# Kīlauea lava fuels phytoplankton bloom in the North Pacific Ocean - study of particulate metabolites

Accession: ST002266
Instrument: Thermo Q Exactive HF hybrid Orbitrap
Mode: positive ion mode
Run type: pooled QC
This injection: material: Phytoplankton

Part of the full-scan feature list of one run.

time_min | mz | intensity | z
4.33 | 110.5221 | 4.1e5 | -
4.33 | 189.9798 | 1.6e5 | -
4.33 | 146.8869 | 1.4e5 | -
4.33 | 144.5323 | 9.8e4 | -
4.33 | 145.4341 | 9.0e4 | -
4.33 | 147.0754 | 9.0e4 | -
4.33 | 166.8992 | 4.2e4 | -
4.33 | 162.9981 | 4.1e4 | -
4.33 | 147.4416 | 3.5e4 | -
4.33 | 186.0186 | 3.2e4 | -
4.33 | 111.0556 | 3.1e4 | -
4.34 | 260.0013 | 2.3e5 | -
4.34 | 116.1437 | 6.4e4 | -
4.34 | 311.1237 | 4.1e4 | -
4.34 | 198.1853 | 4.0e4 | -
4.34 | 135.0475 | 3.3e4 | -
4.35 | 120.0238 | 5.6e5 | -
4.35 | 161.0058 | 4.4e4 | -
4.35 | 276.9334 | 3.8e4 | -
4.35 | 97.0401 | 3.7e4 | -
4.35 | 348.9326 | 3.6e4 | -
4.36 | 102.0917 | 1.2e5 | -
4.36 | 99.0141 | 6.0e4 | -
4.36 | 157.0860 | 6.0e4 | -
4.36 | 171.9595 | 3.1e4 | -
4.37 | 94.5462 | 1.5e5 | -
4.37 | 302.9142 | 3.5e4 | -
4.38 | 119.0856 | 4.6e4 | -
4.38 | 170.9808 | 3.7e4 | -
4.43 | 123.0489 | 3.1e5 | -
4.43 | 94.5461 | 1.5e5 | -
4.43 | 249.1850 | 3.2e4 | -
4.44 | 179.1067 | 3.5e4 | -
4.45 | 303.1641 | 2.4e5 | 2
4.45 | 589.3557 | 1.1e5 | -
4.45 | 276.1232 | 6.4e4 | -
4.45 | 612.4321 | 6.3e4 | -
4.46 | 160.0305 | 1.0e5 | -
4.46 | 462.2730 | 7.8e4 | -
4.46 | 99.0141 | 6.2e4 | -
